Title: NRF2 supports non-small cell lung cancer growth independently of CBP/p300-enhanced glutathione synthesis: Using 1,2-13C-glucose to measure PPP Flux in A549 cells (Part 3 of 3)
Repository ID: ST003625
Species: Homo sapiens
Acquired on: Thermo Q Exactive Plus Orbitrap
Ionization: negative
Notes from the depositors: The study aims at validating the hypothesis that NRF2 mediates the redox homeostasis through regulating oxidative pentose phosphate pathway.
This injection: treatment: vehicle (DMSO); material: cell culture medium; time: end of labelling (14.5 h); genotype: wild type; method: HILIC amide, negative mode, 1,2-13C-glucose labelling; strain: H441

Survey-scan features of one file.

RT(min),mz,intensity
4.88,106.040,1.3e6
4.88,132.056,1.3e5
4.89,66.017,8.3e4
4.91,379.065,1.7e5
4.91,125.899,1.6e5
4.91,116.923,1.4e5
4.91,248.986,1.3e5
4.91,363.068,9.9e4
4.91,327.087,9.2e4
4.91,194.915,9.1e4
4.91,352.858,8.1e4
4.91,211.931,8.7e4
4.92,278.042,8.3e4
4.92,155.063,9.5e4
4.93,136.990,5.0e5
4.93,125.899,1.7e5
4.93,249.100,8.5e4
4.93,105.018,8.2e4
4.93,356.551,9.4e4
4.94,124.050,1.1e5
4.95,112.954,6.1e5
4.95,142.016,5.2e5
4.95,116.968,2.0e5
4.95,248.960,1.1e5
4.95,161.913,1.1e5
4.95,194.993,8.4e4
4.95,286.912,3.6e5
4.96,106.040,9.5e5
4.96,378.564,1.4e5
4.96,270.889,1.4e5
4.96,410.585,1.3e5
4.96,378.814,1.0e5
4.96,283.297,9.6e4
4.96,310.648,8.8e4
4.97,248.846,8.9e4
4.97,133.922,8.7e4
4.98,236.953,1.5e6
4.98,95.951,7.2e5
4.98,192.911,6.9e5
4.98,112.954,6.4e5
4.98,121.028,5.6e5
4.98,132.922,5.1e5
4.98,169.877,2.2e5
4.98,237.952,2.1e5
4.98,351.860,1.6e5
4.98,248.986,1.3e5
4.98,310.848,1.2e5
4.98,124.990,1.1e5
4.98,290.894,1.1e5
4.98,343.046,8.8e4
4.98,137.026,8.6e4
4.98,328.071,8.1e4
4.99,137.939,5.6e5
4.99,196.903,5.0e5
4.99,284.920,1.2e5
4.99,65.013,1.4e6
4.99,125.899,2.1e5
4.99,174.992,1.5e5
4.99,273.891,1.3e5
5.00,62.003,1.9e5
5.00,155.063,9.3e4
5.00,306.252,8.0e4
5.00,249.100,8.9e4
5.03,116.933,3.4e5
5.03,125.899,1.6e5
5.04,155.063,9.2e4
5.04,310.648,9.1e4
5.05,106.040,1.3e6
5.05,155.005,2.2e5
5.05,132.056,1.4e5
5.05,105.045,1.0e5
5.05,134.035,9.8e4
5.05,456.995,1.8e5
5.06,115.039,5.6e5
5.06,511.090,3.1e5
5.06,511.759,1.8e5
5.07,95.951,6.8e5
5.07,123.901,6.1e5
5.07,383.066,5.2e5
5.07,116.933,3.8e5
5.07,99.924,2.5e5
5.07,125.899,2.0e5
5.07,184.937,1.6e5
5.07,116.923,1.5e5
5.07,116.886,1.5e5
5.07,379.065,9.6e4
5.07,518.752,8.1e4
5.08,125.899,1.6e5
5.08,60.031,1.6e5
5.08,116.968,1.5e5
5.08,155.063,8.9e4
5.08,310.849,8.7e4
5.10,315.928,1.2e5
5.10,116.933,3.3e5
5.10,209.934,1.9e5
5.10,76.969,1.3e5
5.10,394.308,1.1e5
5.10,292.891,2.7e5
5.11,511.425,2.1e5
5.11,293.787,8.2e4
5.11,356.551,9.4e4
5.12,310.648,8.4e4
5.13,116.933,4.4e5
5.13,99.924,2.2e5
5.13,391.908,2.1e5
5.13,252.978,1.2e5
5.13,214.968,9.4e4
5.13,365.064,8.6e4
5.13,94.979,1.2e6
5.13,383.317,5.1e5
5.13,256.961,3.6e5
5.13,383.567,2.6e5
5.13,116.968,1.8e5
5.13,199.133,1.3e5
5.13,383.818,1.1e5
5.13,306.452,9.8e4
5.13,392.908,9.0e4
5.13,249.100,8.9e4
5.13,155.063,8.3e4
5.14,310.902,4.2e5
5.14,374.992,4.0e5
5.14,325.184,1.3e5
5.14,125.899,1.7e5
5.15,106.040,1.2e6
5.15,68.013,3.0e5
5.15,382.820,1.3e5
5.15,116.933,3.8e5
5.15,248.963,8.1e4
5.16,61.971,1.9e5
5.16,125.899,1.8e5
5.16,154.939,9.4e4
5.17,116.930,2.2e5
5.17,248.986,9.2e4
5.18,155.064,8.3e4
5.18,63.991,1.4e5
5.18,107.035,1.1e5
5.19,116.930,2.5e5
5.19,233.924,2.2e5
5.19,248.986,1.1e5
5.19,311.902,9.8e4
5.19,248.847,8.8e4
5.19,125.899,1.7e5
5.20,384.060,8.3e4
5.20,107.024,8.1e4
5.20,106.040,8.5e5
5.21,334.938,1.1e5
5.21,155.005,1.9e5
5.21,248.986,9.0e4
5.22,116.933,3.1e5
5.22,120.021,1.9e5
5.22,116.968,1.3e5
5.22,336.899,1.2e5
5.22,155.063,8.7e4
5.23,125.899,1.7e5
5.24,388.561,2.0e5
5.24,60.014,1.1e5
5.24,121.040,8.1e4
5.25,106.040,1.2e6
5.25,120.021,2.5e5
5.25,107.035,1.3e5
5.25,176.842,8.2e4
5.25,137.939,7.4e5
5.25,115.039,5.7e5
5.25,60.019,2.1e5
5.25,311.169,1.9e5
5.25,511.759,1.8e5
5.25,234.921,1.5e5
5.25,60.001,1.5e5
5.25,306.452,1.2e5
5.25,271.547,1.0e5
5.25,134.046,5.3e5
5.25,116.933,3.6e5
5.25,355.978,1.9e5
5.25,139.937,1.2e5
5.26,120.021,2.4e5
5.26,116.923,1.2e5
5.26,125.899,1.9e5
5.26,352.928,8.4e4
5.27,337.906,4.1e5
5.27,169.877,2.0e5
5.27,155.063,9.6e4
5.27,218.963,9.5e4
5.27,310.648,8.2e4
5.27,116.968,1.4e5
5.27,389.063,1.2e5
5.27,116.923,1.1e5
5.27,248.963,9.5e4
5.27,248.986,9.1e4
5.27,249.100,8.6e4
5.27,131.034,8.2e4
5.29,116.933,3.6e5
5.30,288.909,1.7e5
5.30,303.013,1.5e5
5.30,134.035,9.2e4
5.30,107.024,8.9e4
5.31,65.013,1.4e6
5.31,220.970,1.5e5
5.31,270.926,1.2e5
5.31,116.933,3.5e5
5.31,310.648,1.2e5
